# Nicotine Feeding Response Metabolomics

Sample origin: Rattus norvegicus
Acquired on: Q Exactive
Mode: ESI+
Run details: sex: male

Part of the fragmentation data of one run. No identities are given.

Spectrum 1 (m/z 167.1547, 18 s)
mass:84.9599 | h:100; mass:102.9704 | h:18; mass:109.0651 | h:5; mass:120.9811 | h:7; mass:125.9866 | h:6; mass:143.9972 | h:8; mass:167.1546 | h:20

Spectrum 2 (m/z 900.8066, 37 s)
mass:80.9481 | h:8; mass:96.9219 | h:32; mass:98.9190 | h:13; mass:112.8959 | h:64; mass:114.8932 | h:28; mass:164.0295 | h:10; mass:165.9883 | h:11; mass:180.0037 | h:18; mass:191.0408 | h:62; mass:203.0533 | h:100; mass:204.0562 | h:8; mass:207.0149 | h:40; mass:219.0266 | h:17; mass:220.0670 | h:8; mass:254.8236 | h:11; mass:256.8210 | h:11; mass:348.7833 | h:6; mass:408.4322 | h:8

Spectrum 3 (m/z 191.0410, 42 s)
mass:58.9955 | h:6; mass:86.9900 | h:7; mass:88.0394 | h:24; mass:100.0216 | h:20; mass:105.0007 | h:12; mass:146.0273 | h:100; mass:174.1491 | h:5; mass:191.0407 | h:6

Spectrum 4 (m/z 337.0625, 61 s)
mass:176.0663 | h:6; mass:231.0559 | h:12; mass:289.0616 | h:25; mass:317.0562 | h:100; mass:318.0598 | h:13

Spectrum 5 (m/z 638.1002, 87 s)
mass:132.0659 | h:34; mass:160.0606 | h:100; mass:161.0639 | h:5; mass:293.0981 | h:73; mass:294.1014 | h:9

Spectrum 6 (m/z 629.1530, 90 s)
mass:132.0659 | h:7; mass:160.0605 | h:15; mass:204.0246 | h:5; mass:293.0986 | h:8; mass:315.0802 | h:19; mass:337.0627 | h:100; mass:338.0666 | h:11

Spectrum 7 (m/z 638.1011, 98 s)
mass:132.0659 | h:36; mass:160.0606 | h:100; mass:161.0640 | h:7; mass:293.0982 | h:63; mass:294.1016 | h:8

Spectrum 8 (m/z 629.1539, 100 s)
mass:132.0660 | h:4; mass:160.0608 | h:11; mass:204.0251 | h:8; mass:293.0984 | h:9; mass:315.0807 | h:23; mass:337.0624 | h:100; mass:338.0668 | h:10

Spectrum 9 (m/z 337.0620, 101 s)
mass:132.0036 | h:15; mass:138.0529 | h:7; mass:175.0459 | h:10; mass:178.0091 | h:5; mass:203.0772 | h:11; mass:204.0246 | h:27; mass:215.0881 | h:5; mass:217.0563 | h:5; mass:221.0873 | h:5; mass:231.0559 | h:5; mass:233.0512 | h:5; mass:247.0669 | h:6; mass:265.0649 | h:4; mass:279.0568 | h:14; mass:289.0618 | h:9; mass:317.0562 | h:39; mass:318.0598 | h:5; mass:337.0626 | h:100

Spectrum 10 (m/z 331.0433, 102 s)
mass:56.9653 | h:31; mass:125.1077 | h:11; mass:142.0178 | h:7; mass:164.0232 | h:15; mass:181.0652 | h:13; mass:199.0761 | h:29; mass:201.0555 | h:8; mass:217.0862 | h:7; mass:225.0549 | h:69; mass:226.0586 | h:7; mass:231.0653 | h:8; mass:243.0655 | h:68; mass:261.0762 | h:13; mass:269.0447 | h:38; mass:287.0554 | h:100; mass:288.0590 | h:11; mass:305.0659 | h:32; mass:331.0463 | h:45

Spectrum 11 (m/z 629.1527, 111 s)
mass:160.0607 | h:16; mass:204.0248 | h:5; mass:293.0983 | h:7; mass:315.0800 | h:21; mass:337.0624 | h:100; mass:338.0662 | h:13

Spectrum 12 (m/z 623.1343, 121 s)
mass:225.0552 | h:18; mass:243.0653 | h:13; mass:261.0767 | h:7; mass:269.0451 | h:10; mass:287.0551 | h:48; mass:288.0587 | h:7; mass:305.0660 | h:16; mass:331.0450 | h:100; mass:332.0490 | h:14; mass:349.0560 | h:7; mass:394.1699 | h:4; mass:582.5656 | h:4; mass:599.0938 | h:5

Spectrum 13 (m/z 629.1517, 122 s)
mass:160.0608 | h:14; mass:204.0247 | h:7; mass:293.0982 | h:4; mass:315.0806 | h:17; mass:337.0625 | h:100; mass:338.0657 | h:13

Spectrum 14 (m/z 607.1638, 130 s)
mass:81.9354 | h:5; mass:148.1057 | h:5; mass:160.0607 | h:17; mass:293.0985 | h:14; mass:315.0668 | h:34; mass:315.0824 | h:100; mass:316.0683 | h:5; mass:316.0844 | h:12; mass:411.8268 | h:5; mass:447.3724 | h:6; mass:495.7220 | h:5; mass:527.2947 | h:6

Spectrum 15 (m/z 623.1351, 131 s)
mass:71.9836 | h:4; mass:225.0554 | h:18; mass:243.0660 | h:12; mass:265.7699 | h:4; mass:269.0452 | h:15; mass:287.0560 | h:45; mass:305.0667 | h:12; mass:319.8428 | h:4; mass:331.0452 | h:100; mass:332.0490 | h:17; mass:349.0573 | h:11; mass:354.6888 | h:5; mass:363.3174 | h:5; mass:406.4879 | h:5; mass:451.1518 | h:5; mass:500.4562 | h:5; mass:508.5381 | h:6; mass:589.7751 | h:5

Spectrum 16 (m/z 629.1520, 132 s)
mass:160.0609 | h:11; mass:204.0251 | h:6; mass:293.0986 | h:9; mass:315.0805 | h:27; mass:337.0629 | h:100; mass:338.0673 | h:14

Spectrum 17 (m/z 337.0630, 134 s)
mass:132.0034 | h:13; mass:138.0532 | h:7; mass:146.0192 | h:5; mass:175.0459 | h:7; mass:203.0772 | h:13; mass:204.0249 | h:22; mass:215.0875 | h:8; mass:217.0566 | h:7; mass:221.0881 | h:7; mass:233.0517 | h:5; mass:247.0671 | h:9; mass:265.0647 | h:7; mass:267.0461 | h:5; mass:279.0564 | h:14; mass:289.0613 | h:10; mass:317.0565 | h:36; mass:318.0607 | h:4; mass:337.0628 | h:100

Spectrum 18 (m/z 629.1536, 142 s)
mass:132.0660 | h:6; mass:160.0606 | h:11; mass:204.0250 | h:6; mass:293.0984 | h:8; mass:315.0805 | h:18; mass:337.0624 | h:100; mass:338.0656 | h:14

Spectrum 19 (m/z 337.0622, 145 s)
mass:132.0037 | h:11; mass:138.0531 | h:7; mass:146.0193 | h:4; mass:160.0350 | h:3; mass:175.0462 | h:8; mass:178.0086 | h:4; mass:203.0773 | h:13; mass:204.0249 | h:24; mass:215.0872 | h:6; mass:217.0565 | h:5; mass:231.0565 | h:4; mass:233.0516 | h:5; mass:247.0673 | h:4; mass:279.0569 | h:16; mass:289.0620 | h:7; mass:317.0565 | h:21; mass:318.0603 | h:3; mass:337.0629 | h:100

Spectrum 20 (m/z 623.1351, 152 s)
mass:79.9380 | h:6; mass:82.0198 | h:6; mass:124.0708 | h:6; mass:152.0298 | h:6; mass:225.0556 | h:15; mass:243.0654 | h:19; mass:249.9926 | h:6; mass:261.0743 | h:7; mass:267.3147 | h:7; mass:269.0446 | h:10; mass:287.0550 | h:46; mass:305.0661 | h:8; mass:331.0450 | h:100; mass:332.0482 | h:15; mass:349.0541 | h:8; mass:542.9185 | h:6; mass:580.4875 | h:7; mass:620.3900 | h:6

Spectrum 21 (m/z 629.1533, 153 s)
mass:160.0607 | h:9; mass:204.0247 | h:7; mass:293.0974 | h:7; mass:315.0803 | h:19; mass:337.0624 | h:100; mass:338.0654 | h:13

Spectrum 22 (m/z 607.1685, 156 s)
mass:75.0906 | h:5; mass:85.0755 | h:5; mass:103.0283 | h:5; mass:111.0609 | h:6; mass:160.0608 | h:15; mass:166.0755 | h:5; mass:182.0429 | h:7; mass:192.0699 | h:8; mass:301.2099 | h:7; mass:315.0668 | h:38; mass:315.0823 | h:100; mass:316.0686 | h:12; mass:316.0849 | h:11; mass:341.1092 | h:6; mass:363.9974 | h:7; mass:475.5821 | h:7; mass:536.3148 | h:7; mass:589.6440 | h:7

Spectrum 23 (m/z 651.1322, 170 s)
mass:63.9252 | h:5; mass:66.9369 | h:5; mass:66.9552 | h:5; mass:94.1000 | h:5; mass:135.9867 | h:5; mass:138.0161 | h:5; mass:153.8921 | h:5; mass:161.0089 | h:7; mass:223.9920 | h:6; mass:266.8176 | h:5; mass:287.9344 | h:6; mass:302.8533 | h:6; mass:315.0802 | h:100; mass:316.0837 | h:17; mass:353.9557 | h:6; mass:359.0453 | h:26; mass:564.3215 | h:7

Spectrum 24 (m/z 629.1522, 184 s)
mass:160.0606 | h:6; mass:315.0803 | h:21; mass:337.0626 | h:100; mass:338.0661 | h:14

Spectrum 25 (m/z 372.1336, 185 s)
mass:81.0435 | h:4; mass:134.0477 | h:5; mass:149.0710 | h:7; mass:159.9961 | h:4; mass:174.9751 | h:4; mass:199.0750 | h:5; mass:200.0520 | h:4; mass:225.0546 | h:6; mass:243.0657 | h:11; mass:247.1193 | h:100; mass:248.1232 | h:6; mass:287.0556 | h:15; mass:305.0666 | h:6; mass:327.0764 | h:12; mass:327.2012 | h:5; mass:331.0453 | h:22

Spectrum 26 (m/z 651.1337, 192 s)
mass:315.0802 | h:100; mass:316.0828 | h:10; mass:359.0449 | h:24; mass:403.4926 | h:4; mass:536.9700 | h:4; mass:560.0824 | h:5; mass:587.7288 | h:4

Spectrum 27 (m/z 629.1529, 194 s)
mass:160.0608 | h:4; mass:204.0253 | h:6; mass:315.0800 | h:19; mass:337.0625 | h:100; mass:338.0662 | h:13

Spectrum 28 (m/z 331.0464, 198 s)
mass:56.9653 | h:33; mass:91.8912 | h:13; mass:109.9917 | h:9; mass:125.1078 | h:12; mass:164.0235 | h:13; mass:181.0653 | h:13; mass:199.0759 | h:28; mass:217.0866 | h:15; mass:225.0549 | h:68; mass:231.0656 | h:12; mass:243.0655 | h:72; mass:244.0690 | h:9; mass:261.0761 | h:13; mass:269.0451 | h:38; mass:287.0553 | h:100; mass:288.0591 | h:14; mass:305.0656 | h:40; mass:310.0709 | h:10

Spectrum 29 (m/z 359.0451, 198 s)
mass:74.9295 | h:5; mass:76.0810 | h:5; mass:91.8920 | h:14; mass:96.1228 | h:6; mass:107.0172 | h:6; mass:112.8886 | h:6; mass:134.0195 | h:6; mass:164.7990 | h:6; mass:183.0997 | h:11; mass:187.0278 | h:7; mass:199.9914 | h:19; mass:204.0245 | h:13; mass:266.0274 | h:7; mass:269.0487 | h:49; mass:287.0595 | h:9; mass:315.7853 | h:6; mass:339.0389 | h:13; mass:359.0454 | h:100

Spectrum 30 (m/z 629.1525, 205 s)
mass:160.0608 | h:4; mass:204.0247 | h:8; mass:315.0803 | h:20; mass:337.0624 | h:100; mass:338.0659 | h:12
